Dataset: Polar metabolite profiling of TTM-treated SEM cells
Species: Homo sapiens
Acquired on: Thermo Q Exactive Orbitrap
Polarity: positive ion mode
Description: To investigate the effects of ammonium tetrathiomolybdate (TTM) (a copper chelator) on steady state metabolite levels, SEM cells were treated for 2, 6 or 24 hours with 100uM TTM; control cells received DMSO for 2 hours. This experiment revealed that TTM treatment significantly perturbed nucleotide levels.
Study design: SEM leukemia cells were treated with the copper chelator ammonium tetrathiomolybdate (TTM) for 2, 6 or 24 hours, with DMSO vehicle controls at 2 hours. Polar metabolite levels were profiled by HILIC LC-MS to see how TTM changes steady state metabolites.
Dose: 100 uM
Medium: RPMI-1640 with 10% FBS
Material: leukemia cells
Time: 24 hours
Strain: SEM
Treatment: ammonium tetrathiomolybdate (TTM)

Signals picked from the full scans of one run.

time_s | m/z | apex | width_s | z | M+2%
1115 | 314.903 | 6.2e6 | 23 | 1 | -
1115 | 676.812 | 5.2e6 | 21 | 1 | 6
1115 | 614.812 | 5.0e6 | 21 | - | -
1115 | 698.794 | 3.9e6 | 21 | 1 | -
1115 | 632.849 | 3.8e6 | 20 | 1 | 6
1115 | 358.893 | 3.7e6 | 22 | - | -
1115 | 526.885 | 3.5e6 | 21 | 1 | 6
1115 | 716.831 | 3.2e6 | 18 | 1 | 7
1115 | 738.814 | 3.0e6 | 18 | 1 | -
1115 | 822.796 | 2.7e6 | 18 | - | -
1115 | 212.936 | 1.7e6 | 25 | - | -
1115 | 769.813 | 9.2e5 | 14 | - | -
1116 | 340.883 | 6.6e7 | 22 | 1 | -
1116 | 592.805 | 4.6e6 | 21 | 1 | 9
1116 | 800.814 | 2.2e6 | 17 | 1 | -
1116 | 906.779 | 1.9e6 | 21 | 1 | -
1116 | 742.759 | 1.3e6 | 20 | - | -
1116 | 610.867 | 1.1e6 | 21 | - | -
1116 | 749.804 | 1.0e6 | 15 | - | -
1116 | 398.886 | 8.8e5 | 22 | - | -
1117 | 252.929 | 5.9e6 | 25 | 1 | -
1117 | 698.768 | 1.2e6 | 21 | - | -
1117 | 844.778 | 1.1e6 | 22 | - | -
1117 | 791.796 | 9.0e5 | 17 | - | -
1122 | 541.821 | 1.0e6 | 5 | - | -
1123 | 234.078 | 1.2e6 | 39 | - | -
1128 | 74.097 | 8.9e6 | 20 | - | -
1132 | 74.097 | 8.4e6 | 7 | - | -
1140 | 160.902 | 2.0e6 | 5 | - | -
1142 | 462.822 | 9.0e5 | 39 | 1 | -
1143 | 356.857 | 2.1e6 | 32 | 1 | 7
1143 | 396.850 | 1.4e6 | 39 | 1 | 7
1145 | 160.902 | 4.3e6 | 5 | - | -
1145 | 290.885 | 3.9e6 | 25 | 1 | 7
1145 | 184.921 | 2.5e6 | 22 | - | -
1146 | 144.928 | 2.4e7 | 22 | 1 | 8
1146 | 250.892 | 5.1e6 | 23 | 1 | 8
1146 | 78.956 | 1.7e6 | 22 | - | -
1146 | 250.052 | 1.4e6 | 33 | 1 | -
1150 | 266.866 | 1.6e6 | 19 | - | -
1150 | 306.859 | 1.2e6 | 26 | 1 | 17
1156 | 74.097 | 9.4e6 | 14 | - | -
1177 | 74.097 | 8.5e6 | 10 | - | -
1195 | 74.097 | 9.5e6 | 5 | - | -
